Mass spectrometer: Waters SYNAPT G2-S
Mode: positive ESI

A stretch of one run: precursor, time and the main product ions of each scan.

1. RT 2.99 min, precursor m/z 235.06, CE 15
76.00:79 110.08:90 122.95:79 152.42:100 175.98:90

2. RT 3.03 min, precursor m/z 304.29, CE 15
56.22:33 69.26:30 132.11:29 150.61:35 163.80:50 212.23:58 213.24:64 230.54:36 248.54:30 304.29:100

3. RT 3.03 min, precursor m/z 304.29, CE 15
91.05:28 92.06:19 117.26:37 138.59:14 172.08:15 212.23:100 285.15:26 304.29:33 304.30:73 304.58:31

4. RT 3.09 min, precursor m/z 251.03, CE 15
62.29:66 76.89:57 90.08:54 118.52:58 126.74:77 145.16:57 201.86:52 208.54:100 241.95:60 245.46:72

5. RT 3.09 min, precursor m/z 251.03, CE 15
91.34:45 109.41:33 112.12:57 120.39:96 130.68:98 140.97:100 144.17:61 155.56:34 166.14:65 223.07:84

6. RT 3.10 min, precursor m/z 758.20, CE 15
147.06:35 221.08:20 266.99:18 281.04:100 282.05:25 283.04:32 341.01:41 429.08:17 503.09:17 758.20:22

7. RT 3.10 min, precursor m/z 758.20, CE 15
207.03:16 221.08:17 281.05:100 282.05:31 341.01:50 342.01:16 355.06:11 429.08:11 503.10:16 758.20:27

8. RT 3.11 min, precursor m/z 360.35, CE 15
84.21:19 88.36:17 91.05:35 213.18:13 235.38:13 257.64:14 268.29:37 269.02:13 327.96:16 360.36:100

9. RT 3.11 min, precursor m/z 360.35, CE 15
61.81:7 91.05:7 165.98:9 182.76:6 268.30:36 269.29:10 309.92:8 317.87:11 328.97:7 360.35:100

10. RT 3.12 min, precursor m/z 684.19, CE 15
73.05:26 207.03:47 221.08:48 266.99:20 281.04:31 341.01:100 342.01:33 355.06:28 429.08:43 684.19:34

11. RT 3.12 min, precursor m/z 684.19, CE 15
147.06:28 207.03:38 221.08:23 281.04:34 341.01:100 342.01:30 355.06:38 429.07:23 430.08:21 684.20:27

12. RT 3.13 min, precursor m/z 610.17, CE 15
73.05:21 145.73:22 221.08:64 266.99:74 268.00:52 281.04:55 355.06:100 355.07:41 356.06:54 400.98:49

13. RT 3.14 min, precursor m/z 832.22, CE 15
221.08:26 266.99:15 267.00:20 281.04:60 282.05:16 326.96:15 341.01:32 355.06:100 356.06:33 832.22:19

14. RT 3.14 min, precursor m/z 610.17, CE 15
221.08:26 221.08:81 266.99:97 281.05:57 283.04:39 355.06:100 356.06:46 357.06:36 401.98:31 610.17:41

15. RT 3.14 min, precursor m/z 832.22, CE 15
221.08:66 266.99:32 267.99:26 281.05:68 282.05:39 341.01:25 355.06:100 356.06:41 357.06:16 415.02:19

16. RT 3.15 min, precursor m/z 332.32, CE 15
91.05:27 122.95:6 138.95:8 222.65:4 233.24:5 240.26:65 241.27:11 261.06:6 328.16:5 332.32:100

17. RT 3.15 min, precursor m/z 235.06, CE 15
119.11:84 125.10:100 129.77:65 139.08:71 140.09:93 143.91:100 193.31:71 210.18:90 223.36:100 235.05:81

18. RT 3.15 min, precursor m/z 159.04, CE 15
62.99:34 85.01:81 92.14:100 101.00:36 103.02:32 129.03:49 159.04:52 159.04:19

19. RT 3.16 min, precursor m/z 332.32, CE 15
84.10:3 91.05:36 92.06:6 138.95:4 156.96:8 201.00:4 240.26:61 241.27:11 241.27:3 332.32:100

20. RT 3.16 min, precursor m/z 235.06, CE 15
83.06:41 85.03:95 119.00:43 235.05:19 235.06:100

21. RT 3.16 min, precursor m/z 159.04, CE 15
72.26:100 78.98:37 85.01:48 89.01:37 117.00:22 131.01:74 141.03:25

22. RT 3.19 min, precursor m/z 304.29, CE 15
82.73:31 111.17:36 128.08:46 138.95:24 213.70:33 218.84:39 219.73:27 235.29:77 273.41:28 304.29:100

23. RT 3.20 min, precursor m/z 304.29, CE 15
60.67:25 91.05:35 138.94:25 184.08:26 184.86:31 212.23:66 213.24:28 242.09:48 276.12:25 304.29:100

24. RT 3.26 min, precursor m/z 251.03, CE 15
64.94:84 70.78:52 84.88:79 112.09:51 113.77:79 130.52:53 182.01:86 194.83:100 203.77:59 230.45:56

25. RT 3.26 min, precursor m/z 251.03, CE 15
69.60:43 85.75:59 101.78:100 102.09:56 110.07:83 173.53:50 192.78:43 202.08:61 218.24:74 229.18:74

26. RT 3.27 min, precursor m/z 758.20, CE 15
147.06:29 207.03:21 266.99:19 281.04:100 282.04:18 283.04:24 341.01:57 342.01:21 415.03:35 758.20:21

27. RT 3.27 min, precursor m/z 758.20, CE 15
147.06:34 207.03:55 221.08:45 281.05:87 282.05:33 283.04:31 341.01:100 355.06:36 429.08:28 758.20:65

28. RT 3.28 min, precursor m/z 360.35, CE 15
68.33:10 91.05:23 113.68:9 161.42:10 264.24:10 268.29:12 268.30:24 269.30:13 336.56:12 360.35:100

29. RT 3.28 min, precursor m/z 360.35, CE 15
91.05:16 150.47:9 207.45:8 243.83:8 268.30:46 268.67:9 269.30:8 279.14:8 315.19:12 360.35:100

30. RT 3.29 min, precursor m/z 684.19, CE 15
73.05:27 207.03:35 221.08:48 266.99:38 281.04:33 341.01:100 342.01:39 355.06:56 429.08:58 430.08:28

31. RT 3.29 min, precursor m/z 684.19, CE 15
147.06:29 207.03:45 221.08:49 266.99:41 281.05:24 341.01:100 355.06:34 429.08:44 430.08:30 684.19:37

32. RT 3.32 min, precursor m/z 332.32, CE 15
66.50:4 91.05:23 136.22:6 138.95:11 148.81:4 240.26:49 241.27:9 261.05:4 313.26:4 332.32:100

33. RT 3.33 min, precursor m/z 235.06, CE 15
62.72:32 84.43:59 115.26:99 168.99:36 178.25:39 197.10:67 213.08:38 222.07:55 232.63:74 235.06:100

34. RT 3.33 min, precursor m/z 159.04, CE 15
62.99:45 71.43:59 87.02:41 103.02:77 113.00:52 123.03:100 130.03:34 137.06:52 159.04:41

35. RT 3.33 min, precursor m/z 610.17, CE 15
147.06:50 221.07:22 221.08:41 266.99:73 281.04:69 355.06:93 356.06:100 357.06:23 581.77:21 610.17:28

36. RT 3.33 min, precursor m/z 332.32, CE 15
91.05:33 122.95:3 138.95:5 156.96:2 159.04:3 178.98:2 219.01:3 240.26:62 241.27:5 332.32:100

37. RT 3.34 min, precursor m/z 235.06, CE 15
89.56:27 103.02:51 138.95:100 152.11:37 198.33:29 207.03:59 235.06:29 235.18:94

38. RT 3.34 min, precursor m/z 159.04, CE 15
65.04:82 66.44:64 86.99:49 101.00:82 113.01:62 116.99:79 131.05:92 159.05:100

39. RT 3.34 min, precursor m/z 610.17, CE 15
147.06:25 221.08:15 266.99:85 268.00:19 281.05:44 355.06:100 356.06:46 357.06:20 400.98:21 610.17:19

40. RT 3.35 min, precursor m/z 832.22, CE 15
221.08:52 266.99:20 281.04:82 282.05:23 341.01:18 355.06:100 356.06:40 357.06:25 832.22:34 832.23:15

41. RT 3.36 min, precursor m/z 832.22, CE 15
147.06:23 207.03:18 221.08:35 266.99:27 281.04:53 282.05:16 341.01:32 355.06:100 357.06:26 832.23:24

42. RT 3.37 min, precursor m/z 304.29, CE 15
68.54:36 91.05:38 91.68:42 105.36:56 120.78:43 212.23:100 212.28:44 281.45:52 304.29:36 304.29:41

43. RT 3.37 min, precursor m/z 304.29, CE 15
88.08:15 91.05:15 91.34:17 110.27:16 160.01:59 212.23:65 230.77:17 297.37:25 304.29:100 304.30:25

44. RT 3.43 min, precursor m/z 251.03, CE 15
64.10:73 71.55:88 79.01:89 87.31:93 92.79:81 136.39:94 138.95:82 170.68:100 176.20:66 243.80:75

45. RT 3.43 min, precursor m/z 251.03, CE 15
80.21:69 94.25:68 138.95:39 180.60:42 188.26:100 199.55:64 216.26:73 235.17:67 244.12:53 251.00:73

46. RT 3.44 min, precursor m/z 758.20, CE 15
147.06:19 221.08:28 266.99:24 281.04:100 283.04:17 341.01:39 343.01:21 416.03:19 503.10:17 758.20:16

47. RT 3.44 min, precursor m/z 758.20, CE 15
147.06:21 221.08:20 266.99:15 281.04:100 282.05:22 341.01:44 343.01:13 355.06:26 429.08:20 758.21:24

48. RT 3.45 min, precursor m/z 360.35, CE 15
99.55:24 182.87:21 194.04:23 224.27:23 244.77:24 268.29:95 286.60:22 292.67:21 360.35:100 360.36:54

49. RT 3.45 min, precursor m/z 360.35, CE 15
91.05:11 100.56:7 110.63:8 154.08:12 163.63:11 241.79:6 268.29:42 269.30:9 344.65:6 360.35:100

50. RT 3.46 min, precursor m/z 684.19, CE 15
147.06:26 207.03:58 221.08:37 267.00:41 341.01:100 342.01:36 355.06:71 429.08:86 430.08:47 684.19:34

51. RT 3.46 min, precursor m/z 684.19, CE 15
207.03:23 221.08:27 266.99:21 341.01:100 342.01:34 355.06:35 400.98:18 429.08:39 430.08:21 684.18:21

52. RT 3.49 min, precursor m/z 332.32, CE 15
91.05:16 114.50:13 167.43:5 186.97:5 240.26:57 241.26:7 252.97:5 287.24:5 287.72:5 332.32:100

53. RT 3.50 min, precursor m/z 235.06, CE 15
61.00:48 124.97:28 130.92:34 138.95:100 146.09:26 148.26:33 182.73:81 190.13:33 194.97:60 204.17:31

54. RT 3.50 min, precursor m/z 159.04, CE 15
78.98:52 101.01:100 102.01:84 111.02:64 113.00:76 115.73:30 129.03:74 129.91:70 159.04:76 159.06:62

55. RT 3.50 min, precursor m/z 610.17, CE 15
73.05:9 147.06:10 221.08:38 222.08:13 266.99:60 281.05:37 355.06:100 356.06:22 384.94:10 400.98:27

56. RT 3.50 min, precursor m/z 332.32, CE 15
81.07:3 91.05:14 122.96:3 138.95:3 240.26:39 241.27:6 241.27:3 261.06:3 332.33:100 332.41:3

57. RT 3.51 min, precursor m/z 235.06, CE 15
174.99:100 235.06:72

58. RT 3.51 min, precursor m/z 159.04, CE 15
61.85:22 71.05:45 85.01:54 101.00:49 115.01:81 125.27:31 128.02:29 130.04:35 139.63:100

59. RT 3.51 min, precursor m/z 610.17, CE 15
147.06:28 207.03:15 221.08:25 266.99:38 268.99:14 281.04:23 355.06:100 356.06:39 357.06:18 400.98:25

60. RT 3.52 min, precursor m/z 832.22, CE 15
147.06:32 207.03:21 221.08:30 267.00:26 268.99:19 281.05:90 341.01:32 355.06:100 356.06:38 431.08:20

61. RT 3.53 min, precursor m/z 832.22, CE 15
221.07:20 221.08:31 266.99:23 281.04:37 281.05:21 282.05:22 341.01:21 355.06:100 357.06:27 832.22:32

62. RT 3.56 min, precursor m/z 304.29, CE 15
91.05:55 104.80:47 150.76:60 156.62:54 201.57:49 212.23:46 216.15:51 240.32:67 250.58:52 304.30:100

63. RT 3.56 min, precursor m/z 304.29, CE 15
91.05:62 91.22:17 120.19:24 196.27:16 212.23:100 232.58:20 236.07:19 236.88:15 288.60:13 304.29:50

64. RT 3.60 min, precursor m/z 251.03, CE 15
62.11:61 101.00:60 110.27:61 114.53:78 133.69:88 140.00:87 152.02:88 195.82:100 198.19:78 200.49:63

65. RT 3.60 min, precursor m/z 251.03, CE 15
97.08:100 98.67:67 138.06:30 138.95:57 162.16:57 212.91:35 229.51:61 249.44:72 251.14:61

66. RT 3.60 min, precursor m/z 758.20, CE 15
147.06:23 221.08:37 272.75:21 281.04:100 282.05:29 341.01:37 415.03:23 429.08:23 503.09:19 758.20:26

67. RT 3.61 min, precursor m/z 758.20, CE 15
207.03:17 221.08:51 281.04:100 326.96:18 341.01:81 355.06:17 415.02:27 429.08:40 503.10:19 758.21:23

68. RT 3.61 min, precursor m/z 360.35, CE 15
58.56:11 99.52:13 102.45:17 118.40:15 128.35:14 142.09:14 183.96:12 268.29:53 269.29:15 360.36:100

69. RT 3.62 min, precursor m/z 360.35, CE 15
91.05:10 119.18:10 204.05:11 220.00:12 239.04:16 268.29:74 268.82:9 268.86:10 269.30:21 360.36:100

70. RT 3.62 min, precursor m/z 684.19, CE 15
207.03:37 221.08:25 266.99:21 281.04:23 341.01:100 342.01:22 343.00:27 355.06:42 429.08:64 430.08:22

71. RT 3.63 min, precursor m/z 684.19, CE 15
147.06:17 207.03:25 221.08:42 281.04:24 341.01:100 342.02:17 355.06:28 429.08:44 430.08:36 684.19:22

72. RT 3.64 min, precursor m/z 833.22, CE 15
147.06:24 207.03:19 221.08:23 221.08:23 267.00:20 281.04:24 281.05:64 282.04:23 355.06:100 356.06:47

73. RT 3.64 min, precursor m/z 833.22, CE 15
207.03:22 221.08:62 266.99:57 281.05:80 341.01:37 355.06:100 355.07:37 356.06:51 429.08:25 833.22:45

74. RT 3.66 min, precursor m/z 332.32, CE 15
51.54:6 91.05:52 92.06:6 133.93:6 176.31:6 209.28:6 219.01:7 240.26:72 295.77:6 332.32:100

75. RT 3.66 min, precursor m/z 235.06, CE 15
113.95:43 122.08:100 152.49:54 180.89:69 194.98:86 214.10:60 235.05:58 235.06:91

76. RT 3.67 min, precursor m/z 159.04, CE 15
61.01:92 115.05:49 117.00:77 159.04:100

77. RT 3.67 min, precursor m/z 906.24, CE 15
221.08:64 266.99:40 281.05:48 341.01:100 355.06:69 356.06:33 357.06:28 429.08:83 431.08:29 906.25:27

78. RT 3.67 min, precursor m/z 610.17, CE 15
147.06:31 221.08:31 266.99:62 281.04:41 326.96:11 341.01:11 355.06:100 356.07:16 357.06:16 416.02:10

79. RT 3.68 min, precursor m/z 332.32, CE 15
91.05:26 138.95:4 148.97:2 219.01:2 240.26:55 241.25:2 241.26:3 241.27:6 262.06:3 332.32:100

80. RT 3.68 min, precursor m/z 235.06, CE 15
122.00:33 126.10:19 138.95:100 155.95:34 177.98:38 235.05:18

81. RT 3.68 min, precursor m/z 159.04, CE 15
62.99:24 77.00:23 86.99:40 111.02:100 117.00:29 131.01:26 141.03:37

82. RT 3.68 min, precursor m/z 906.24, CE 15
73.05:32 221.08:61 266.99:52 281.04:61 341.01:89 355.06:89 356.06:42 429.08:100 431.08:37 906.23:47

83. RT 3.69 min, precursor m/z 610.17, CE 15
74.05:13 118.51:13 144.72:22 221.08:59 266.99:84 281.04:49 282.05:21 355.06:100 402.97:13 610.17:16

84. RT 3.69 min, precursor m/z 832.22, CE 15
147.06:15 207.03:12 221.08:31 281.05:57 283.04:16 341.01:28 355.06:100 356.06:35 357.06:20 832.21:32

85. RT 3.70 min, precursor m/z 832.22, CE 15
147.06:11 221.08:40 266.99:25 281.04:66 282.05:20 355.06:100 356.06:32 357.06:11 481.20:14 832.22:47

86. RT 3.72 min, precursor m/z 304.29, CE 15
62.06:30 65.90:27 80.34:28 91.05:33 121.25:35 176.06:33 192.77:28 212.23:87 294.74:29 304.29:100

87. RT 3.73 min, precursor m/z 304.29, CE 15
69.25:17 95.78:10 142.70:38 166.47:15 212.23:77 221.84:17 272.20:11 277.66:9 293.87:11 304.29:100

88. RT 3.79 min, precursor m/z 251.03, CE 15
93.95:20 119.20:26 138.94:20 138.95:41 166.03:50 190.99:31 197.07:23 238.11:100 249.07:20

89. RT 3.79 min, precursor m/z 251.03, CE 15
126.08:100 132.97:66 138.95:41 156.96:49 162.09:37 164.96:49 165.11:37 166.03:46 225.08:44 235.06:49

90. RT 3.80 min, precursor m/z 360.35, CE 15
65.56:18 113.00:16 141.28:16 175.35:18 175.51:19 228.11:19 268.29:30 269.30:25 309.74:24 360.36:100

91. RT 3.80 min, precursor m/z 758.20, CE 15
147.06:15 207.03:14 221.08:19 281.04:100 282.05:22 283.04:15 341.01:33 342.02:15 429.08:17 758.21:24

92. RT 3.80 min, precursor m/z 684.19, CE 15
207.03:25 221.08:40 266.99:27 341.01:100 355.06:44 356.06:15 429.08:50 430.08:20 431.08:15 684.18:24

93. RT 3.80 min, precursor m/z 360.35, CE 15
62.30:7 70.75:6 91.05:17 127.38:9 268.30:48 269.29:13 269.30:16 319.04:6 326.96:6 360.35:100

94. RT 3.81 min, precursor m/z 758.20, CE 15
147.06:30 207.03:16 221.08:28 281.04:100 282.05:30 326.96:20 341.01:39 355.06:15 429.08:16 758.20:18

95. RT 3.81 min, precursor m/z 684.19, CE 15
147.06:21 207.03:30 221.08:56 281.04:22 341.01:100 342.01:66 356.06:26 429.08:51 430.08:39 684.18:30

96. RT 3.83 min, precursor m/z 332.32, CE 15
91.05:23 92.06:6 201.00:8 204.09:4 219.01:6 240.26:53 241.27:5 241.62:4 290.36:6 332.32:100

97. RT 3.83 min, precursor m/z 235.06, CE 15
55.90:25 88.07:30 91.05:43 134.78:24 138.95:100 143.85:64 161.02:36 210.44:32 222.10:28 235.06:55

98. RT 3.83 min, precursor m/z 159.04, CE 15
95.03:100 109.01:39 117.00:54 118.94:46 119.51:41 120.65:51 153.51:39

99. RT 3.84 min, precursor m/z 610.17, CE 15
73.04:65 147.06:22 221.08:44 266.99:73 268.00:27 281.04:58 355.06:100 357.06:54 400.97:55 572.22:25

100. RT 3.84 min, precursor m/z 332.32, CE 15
58.06:4 91.05:11 91.05:15 92.06:4 138.95:4 240.26:49 241.26:4 241.27:14 261.06:4 332.32:100

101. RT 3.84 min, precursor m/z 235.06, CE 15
68.93:59 134.09:81 138.95:36 156.96:33 159.04:29 164.95:59 169.09:100 210.18:50 221.02:29 235.06:67

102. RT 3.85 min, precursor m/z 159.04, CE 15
62.99:95 113.00:77 114.01:86 127.01:100 132.98:91 134.10:82

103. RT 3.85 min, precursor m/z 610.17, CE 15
221.08:100 266.99:23 267.00:41 281.04:68 326.96:26 355.06:94 356.06:35 400.97:33 400.99:18 405.56:17

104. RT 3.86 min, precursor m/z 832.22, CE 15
147.06:25 207.03:18 221.08:32 266.99:28 281.04:42 341.01:25 355.06:100 356.06:77 357.06:19 832.22:31

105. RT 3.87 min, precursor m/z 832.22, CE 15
73.05:16 89.18:22 221.08:48 266.99:17 281.04:82 341.01:24 355.06:100 356.06:26 415.03:23 832.22:42

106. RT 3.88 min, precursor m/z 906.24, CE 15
147.06:23 172.23:16 207.03:23 221.08:48 281.04:63 341.01:100 355.06:78 429.08:76 430.08:20 906.24:43

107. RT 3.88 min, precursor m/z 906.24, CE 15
207.03:37 221.08:57 266.99:24 281.05:72 341.01:89 342.01:41 355.06:33 355.06:87 356.06:77 429.08:100

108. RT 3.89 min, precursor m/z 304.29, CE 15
91.05:69 151.34:100 181.25:50 212.23:71 213.21:52 230.11:43 243.48:46 304.19:50 304.29:84 304.30:74

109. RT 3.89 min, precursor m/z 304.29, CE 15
72.40:14 113.77:16 123.88:47 212.23:22 212.23:72 213.24:26 214.64:24 231.52:13 279.46:14 304.29:100

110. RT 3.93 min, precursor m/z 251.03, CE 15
51.09:62 80.69:70 111.90:71 137.28:96 140.30:66 141.20:62 174.96:100 181.90:54 246.79:50 249.47:49

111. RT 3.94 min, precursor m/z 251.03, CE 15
50.40:36 70.61:100 74.75:36 76.98:29 102.09:45 166.94:32 197.69:41 199.64:31 235.06:29 235.08:26

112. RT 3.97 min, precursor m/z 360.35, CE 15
78.77:11 86.25:17 91.05:15 107.78:13 166.59:15 175.32:15 268.30:67 269.30:16 340.28:24 360.35:100

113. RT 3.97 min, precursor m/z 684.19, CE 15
73.04:20 207.03:18 221.08:25 281.04:23 341.01:100 342.02:21 355.06:25 429.07:23 429.08:27 684.19:32

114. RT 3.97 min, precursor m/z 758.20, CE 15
147.06:23 207.03:35 221.08:30 281.04:100 282.04:25 341.01:46 355.07:15 415.03:16 429.08:25 758.20:26

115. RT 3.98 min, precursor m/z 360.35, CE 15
91.05:28 183.95:9 260.14:9 268.29:15 268.30:58 269.30:12 274.96:11 279.14:10 360.15:10 360.36:100

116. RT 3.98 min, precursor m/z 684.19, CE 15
207.03:58 221.08:34 266.99:40 341.01:100 342.01:45 355.06:47 429.08:84 430.08:35 431.08:39 684.18:40

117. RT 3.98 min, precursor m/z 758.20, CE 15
147.06:13 221.08:14 281.04:100 282.05:23 341.01:38 355.06:14 415.03:11 429.08:20 503.10:13 758.20:25

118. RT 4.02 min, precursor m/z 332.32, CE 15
64.35:6 91.05:19 170.42:4 190.95:5 239.43:5 240.26:73 241.27:5 284.60:5 326.42:5 332.33:100
